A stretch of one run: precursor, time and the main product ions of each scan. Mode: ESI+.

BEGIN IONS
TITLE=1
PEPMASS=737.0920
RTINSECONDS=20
116.0703 25
117.0737 2
540.0057 2
622.0283 100
623.0331 14
624.0334 2
END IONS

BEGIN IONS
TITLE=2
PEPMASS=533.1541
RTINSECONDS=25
127.0404 11
145.0489 13
182.0340 11
191.0390 71
200.0436 100
209.0495 46
219.0170 10
249.0289 11
261.0287 10
272.0648 40
279.0398 35
281.0699 88
291.0370 9
321.0463 13
362.0953 28
381.0666 7
399.0830 19
441.0923 13
END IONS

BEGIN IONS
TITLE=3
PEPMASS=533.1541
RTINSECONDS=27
127.0379 15
145.0466 11
155.0274 8
182.0338 18
188.0955 8
191.0379 47
200.0438 94
209.0473 30
261.0268 11
272.0641 28
279.0390 18
281.0707 100
282.0665 8
321.0444 16
362.0965 21
381.0768 7
399.0810 17
441.0945 14
END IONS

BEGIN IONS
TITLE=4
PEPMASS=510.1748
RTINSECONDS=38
120.0822 7
158.0818 5
166.0851 11
180.0610 10
192.0388 16
193.0482 5
196.0278 13
214.0383 25
232.0502 63
250.0608 17
283.1364 6
327.1235 5
353.0981 40
354.1040 9
355.0998 66
356.1005 10
371.1119 100
372.1161 22
END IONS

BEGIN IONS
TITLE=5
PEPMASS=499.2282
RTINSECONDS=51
146.0593 15
159.0901 4
188.0704 100
189.0731 14
205.0975 24
206.1006 4
END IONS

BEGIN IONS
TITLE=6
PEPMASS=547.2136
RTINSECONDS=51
146.0595 13
159.0928 6
188.0707 100
189.0762 9
205.0963 30
206.1016 3
END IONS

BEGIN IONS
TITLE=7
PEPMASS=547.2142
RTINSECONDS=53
144.0798 4
145.0495 2
146.0594 7
159.0906 3
188.0708 100
189.0739 12
205.0976 33
206.1002 5
219.0225 2
351.0980 3
END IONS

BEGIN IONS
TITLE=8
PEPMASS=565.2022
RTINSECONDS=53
132.0790 3
146.0587 11
188.0711 100
189.0750 14
205.0973 26
206.0999 4
383.1059 2
END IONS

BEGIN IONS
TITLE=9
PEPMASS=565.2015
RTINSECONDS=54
146.0594 9
159.0919 4
188.0701 100
189.0727 18
205.0957 29
206.1004 4
333.0904 2
END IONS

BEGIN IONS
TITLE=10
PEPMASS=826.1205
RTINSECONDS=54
188.0711 25
189.0757 2
205.0966 13
206.0987 2
622.0285 100
623.0300 14
END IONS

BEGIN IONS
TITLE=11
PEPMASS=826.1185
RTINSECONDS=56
188.0699 25
189.0738 3
205.0965 15
622.0288 100
623.0322 13
624.0321 3
END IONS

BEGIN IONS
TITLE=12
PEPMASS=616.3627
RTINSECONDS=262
185.0980 48
186.1074 15
272.0646 12
311.0817 71
331.9526 18
333.0634 17
351.9575 17
393.9727 28
413.9716 24
415.9720 21
455.9800 19
475.9907 24
477.9897 65
540.0051 100
558.0137 58
570.3610 38
572.3726 68
573.3704 26
END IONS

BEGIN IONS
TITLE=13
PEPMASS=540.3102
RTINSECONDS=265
126.0244 5
127.0323 23
129.0295 3
185.0981 100
186.1017 25
230.0938 4
319.1528 4
419.2398 3
421.2551 8
437.2471 3
496.3203 56
497.3217 18
498.3345 97
499.3384 20
500.3486 3
537.3221 4
540.3063 3
END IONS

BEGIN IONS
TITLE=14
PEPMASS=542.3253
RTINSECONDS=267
126.0243 3
127.0318 23
145.0410 5
185.0976 86
186.1038 17
187.0934 4
230.0981 3
249.1450 2
321.1624 2
403.2421 3
421.2506 9
496.3200 8
497.3221 3
498.2637 2
498.3362 100
499.3407 32
500.3365 8
END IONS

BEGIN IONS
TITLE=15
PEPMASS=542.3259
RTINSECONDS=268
127.0321 16
128.0362 3
145.0412 4
185.0981 87
186.1053 21
321.1650 3
403.2405 5
421.2504 11
496.3220 20
497.3249 6
498.3361 100
499.3378 34
500.3358 8
539.3017 5
539.7947 3
542.3307 3
END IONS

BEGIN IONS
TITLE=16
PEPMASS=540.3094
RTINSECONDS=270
127.0330 31
145.0421 14
185.0974 98
186.1027 33
187.0943 5
230.0960 7
401.2314 4
419.2385 15
420.2403 5
421.2520 5
478.3094 5
496.3205 100
497.3257 31
498.3358 65
499.3402 15
537.3188 7
538.2925 8
538.7963 10
END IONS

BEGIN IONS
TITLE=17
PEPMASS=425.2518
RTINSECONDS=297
365.1044 8
425.2520 100
END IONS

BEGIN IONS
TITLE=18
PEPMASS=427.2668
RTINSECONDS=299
189.0083 3
219.0183 4
261.0262 3
425.2491 39
427.2660 100
END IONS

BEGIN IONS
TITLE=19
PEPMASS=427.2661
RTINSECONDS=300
261.0279 3
425.2526 13
427.2670 100
END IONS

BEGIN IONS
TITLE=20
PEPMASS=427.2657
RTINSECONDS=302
425.2531 14
427.2660 100
END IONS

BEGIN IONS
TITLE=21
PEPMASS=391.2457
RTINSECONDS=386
315.1620 5
333.1723 9
351.1840 11
352.1889 4
391.2449 100
END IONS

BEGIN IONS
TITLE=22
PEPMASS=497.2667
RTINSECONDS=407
120.9657 4
184.0736 3
195.0054 3
210.9715 2
228.9769 7
246.9877 5
319.1904 3
337.2076 14
337.2756 22
338.2777 7
377.2652 5
439.2188 6
455.1832 9
457.2311 69
458.2317 9
473.1962 100
474.2010 23
475.2077 5
END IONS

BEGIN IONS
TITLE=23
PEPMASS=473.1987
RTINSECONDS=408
81.0712 3
95.0850 6
98.9854 3
109.1021 4
121.1028 4
123.1147 4
133.0983 3
135.1178 3
137.1307 2
149.1335 2
155.0090 6
173.0234 2
263.2398 6
306.2790 21
337.2086 2
337.2734 100
355.2180 2
473.1969 10
END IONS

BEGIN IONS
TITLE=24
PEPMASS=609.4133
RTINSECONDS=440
315.1931 100
316.1977 18
317.2088 27
318.2115 6
END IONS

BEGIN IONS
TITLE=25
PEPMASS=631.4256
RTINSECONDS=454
231.0899 5
253.1117 3
269.1048 4
271.1246 5
287.1172 5
335.1907 17
336.1941 3
337.1064 8
353.1998 100
354.2041 26
355.2060 3
371.2090 26
372.2112 4
631.4252 9
END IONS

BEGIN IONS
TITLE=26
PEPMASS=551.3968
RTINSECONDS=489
123.1168 3
131.0016 10
149.0118 15
167.0224 9
197.1191 25
206.1248 27
243.1433 16
263.2365 8
270.3165 9
319.1960 9
337.2057 57
337.2756 7
338.2073 11
355.2169 10
374.2581 100
374.7599 55
375.2619 15
393.2325 6
END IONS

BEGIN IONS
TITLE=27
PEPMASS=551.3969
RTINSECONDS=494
149.0132 10
184.0732 100
197.1209 16
206.1224 28
243.1458 7
263.2359 10
270.3170 33
271.3212 8
319.1969 10
337.2060 36
337.2741 12
338.2078 13
369.3368 45
374.2587 92
374.7580 51
375.2664 15
382.3348 8
393.2335 7
END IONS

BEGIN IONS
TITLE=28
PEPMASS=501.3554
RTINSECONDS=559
124.1112 5
184.0740 3
233.0793 6
313.2769 5
345.1647 4
401.2235 10
457.2884 5
501.3565 100
END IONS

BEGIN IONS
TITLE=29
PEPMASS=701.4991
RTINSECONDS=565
184.0742 6
185.0814 1
313.2747 1
337.1069 1
365.2378 1
367.2473 6
368.2532 2
421.2614 1
423.2732 5
424.2786 1
601.5134 1
699.4837 17
701.4974 100
END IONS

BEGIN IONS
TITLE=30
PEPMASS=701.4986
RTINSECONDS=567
125.0001 1
184.0731 14
185.0738 1
313.2721 1
351.2517 1
365.2368 1
367.2468 4
368.2477 1
421.2568 1
423.2720 3
424.2712 1
601.5227 1
603.5367 1
604.5434 1
671.4912 1
699.4791 16
699.9823 2
701.4967 100
END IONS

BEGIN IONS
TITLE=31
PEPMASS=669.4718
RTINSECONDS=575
262.2535 4
263.2571 1
283.2622 1
317.2069 2
333.2027 2
335.2194 7
336.2204 2
339.2865 2
391.2491 3
472.4588 1
666.4417 2
666.5037 2
667.3014 1
667.4567 63
669.4703 100
END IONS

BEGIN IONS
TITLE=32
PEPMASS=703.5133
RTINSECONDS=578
184.0737 2
337.2736 3
355.2991 1
365.2291 5
366.2343 1
367.2459 18
368.2491 4
384.3264 8
385.3304 2
401.3539 4
402.3574 1
423.2724 8
424.2756 2
665.6006 3
666.5999 1
701.4979 42
703.5127 100
END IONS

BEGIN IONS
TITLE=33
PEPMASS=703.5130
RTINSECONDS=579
184.0731 3
337.2764 2
365.2299 2
367.2461 9
368.2505 2
384.3244 4
385.3305 1
401.3528 2
402.3543 1
421.2597 1
423.2719 6
424.2721 1
665.5986 1
701.4974 24
703.5125 100
END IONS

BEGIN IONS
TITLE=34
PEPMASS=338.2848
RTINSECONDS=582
134.0955 37
266.1917 6
267.1964 5
338.2841 100
END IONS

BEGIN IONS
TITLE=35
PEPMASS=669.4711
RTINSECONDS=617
261.2173 1
331.1927 2
333.2053 9
334.2113 1
335.2216 4
336.2238 1
337.2456 1
337.2737 3
339.2861 2
351.2442 1
389.2280 3
390.2323 1
391.2448 2
573.4578 1
649.4522 1
667.4019 2
667.4534 2
669.4717 100
END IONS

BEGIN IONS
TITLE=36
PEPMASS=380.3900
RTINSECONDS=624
156.1389 11
380.3898 100
END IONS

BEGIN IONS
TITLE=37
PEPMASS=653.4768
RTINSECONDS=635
317.2093 9
318.2127 2
319.2229 1
337.2739 1
373.2350 3
374.2353 1
375.2495 1
651.4592 2
653.4761 100
END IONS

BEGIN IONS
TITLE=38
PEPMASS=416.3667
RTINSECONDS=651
122.0711 2
123.0811 3
150.0684 16
151.0754 100
152.0808 13
164.0827 3
177.0912 4
191.1069 22
192.1081 3
205.1224 2
416.3671 31
END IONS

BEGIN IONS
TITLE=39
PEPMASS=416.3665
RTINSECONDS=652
122.0723 2
123.0800 4
150.0678 17
151.0755 100
152.0805 13
164.0838 3
177.0910 6
191.1069 18
192.1102 2
205.1232 2
416.3663 23
END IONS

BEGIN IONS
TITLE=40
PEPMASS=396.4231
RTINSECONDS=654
97.1014 4
111.1165 3
144.1390 21
396.4216 100
END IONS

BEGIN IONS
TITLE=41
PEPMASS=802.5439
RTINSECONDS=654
146.9815 9
184.0738 100
185.0765 6
597.4875 2
619.4734 12
620.4766 6
743.4677 10
744.4678 4
784.5880 10
785.5920 4
800.5827 9
802.5417 17
END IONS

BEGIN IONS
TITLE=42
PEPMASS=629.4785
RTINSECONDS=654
99.0816 2
306.2780 2
317.2101 14
318.2120 3
339.2983 3
373.2347 5
585.5375 2
629.4796 100
END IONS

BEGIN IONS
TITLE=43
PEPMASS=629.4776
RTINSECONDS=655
151.1101 3
179.1435 2
277.2152 2
314.2849 2
317.2112 18
318.2159 3
339.2935 3
373.2366 4
615.4943 2
629.4787 100
END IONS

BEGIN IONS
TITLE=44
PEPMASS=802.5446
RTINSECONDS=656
146.9817 10
184.0738 100
185.0764 7
597.4867 4
619.4727 13
620.4771 6
743.4653 13
744.4664 5
784.5870 10
785.5939 6
800.5834 9
802.5425 16
END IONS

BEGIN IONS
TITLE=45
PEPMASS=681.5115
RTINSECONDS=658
184.0745 18
277.2166 5
339.2980 5
345.2422 4
401.2633 4
679.4800 5
681.5100 100
END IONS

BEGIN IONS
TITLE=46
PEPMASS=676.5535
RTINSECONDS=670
95.0871 5
261.2220 5
263.2388 8
280.2648 13
322.2755 6
337.2746 17
339.2925 7
372.3214 4
396.3164 7
634.5519 8
658.5463 6
674.5062 5
676.5528 100
END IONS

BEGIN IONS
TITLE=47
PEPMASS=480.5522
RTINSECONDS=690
480.4226 5
480.5511 100
END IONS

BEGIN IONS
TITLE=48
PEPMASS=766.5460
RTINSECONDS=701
109.1004 6
184.0753 37
205.1961 5
332.2978 8
337.2743 21
338.2776 9
625.5224 100
626.5286 46
627.5288 13
END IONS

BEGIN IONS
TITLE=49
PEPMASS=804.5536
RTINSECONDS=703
86.0974 8
146.9821 62
164.9935 7
184.0741 100
185.0796 7
465.2376 4
599.4996 15
600.5073 7
619.4711 14
621.4887 42
622.4895 22
623.4955 5
743.4677 5
745.4762 38
746.4891 22
748.4872 4
802.5368 8
804.5573 61
END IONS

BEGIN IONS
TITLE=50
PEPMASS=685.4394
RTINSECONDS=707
685.3420 5
685.4386 100
END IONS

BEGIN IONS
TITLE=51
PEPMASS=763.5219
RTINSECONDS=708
101.0716 100
102.0748 8
107.0863 5
120.9682 5
164.0106 9
184.0728 7
332.2943 5
337.2769 10
363.2867 6
621.4848 9
625.5207 79
626.5292 34
627.5445 5
719.4711 6
END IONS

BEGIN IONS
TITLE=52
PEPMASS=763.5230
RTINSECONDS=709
59.0635 3
101.0713 100
102.0733 9
164.0094 8
184.0751 4
263.2372 4
306.2852 3
332.2984 4
337.2784 13
338.2834 3
599.4920 3
621.4894 9
622.4949 4
625.5225 54
626.5231 16
719.4559 3
END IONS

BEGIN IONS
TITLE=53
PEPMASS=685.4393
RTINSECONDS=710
184.0768 1
683.3804 1
685.4387 100
END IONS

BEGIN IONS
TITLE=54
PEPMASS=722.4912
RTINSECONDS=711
439.2064 3
495.2677 14
496.2802 4
551.2681 2
551.3301 24
552.3281 7
607.3948 22
608.3939 7
663.4582 14
664.4639 6
685.4390 100
686.4418 31
END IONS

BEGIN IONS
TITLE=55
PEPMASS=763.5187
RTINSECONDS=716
81.0705 3
101.0704 6
120.9662 8
164.0081 12
184.0708 3
263.2321 5
332.2952 3
337.2731 22
338.2781 4
600.5046 5
621.4854 9
622.4890 5
625.5215 100
626.5250 35
627.5270 5
719.4681 7
720.4722 4
763.5131 3
END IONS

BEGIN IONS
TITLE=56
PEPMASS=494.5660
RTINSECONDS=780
492.5145 2
494.5663 100
END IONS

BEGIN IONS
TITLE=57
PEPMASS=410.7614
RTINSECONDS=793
86.0968 5
124.9993 7
163.0153 11
180.9578 3
181.0273 2
184.0731 5
198.9669 3
216.9778 3
319.1934 17
320.1965 3
337.2050 100
338.2083 19
339.2079 3
355.2153 16
356.2159 3
END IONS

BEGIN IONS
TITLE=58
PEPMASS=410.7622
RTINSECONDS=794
86.0968 5
124.9996 8
163.0153 11
180.9573 3
181.0248 3
184.0729 6
198.9673 4
216.9789 4
319.1932 18
320.1976 4
337.2048 100
338.2085 20
339.2091 3
355.2154 17
356.2181 4
END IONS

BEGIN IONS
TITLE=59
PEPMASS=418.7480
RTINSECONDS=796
86.0966 22
124.9991 33
163.0150 41
174.9888 8
181.0233 11
184.0724 38
189.0046 11
255.0675 12
256.0029 14
256.0677 5
331.1330 11
333.1539 39
334.1580 13
335.1666 100
336.1695 20
351.1613 23
352.1668 7
353.1768 20
END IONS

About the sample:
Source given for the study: food metagenome
Acquired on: maXis
This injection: material: food; method: C18 reverse phase, positive ESI, maXis Impact HD; extract: ethanol-water
Title: GFOP - Food - Plate1-26;28
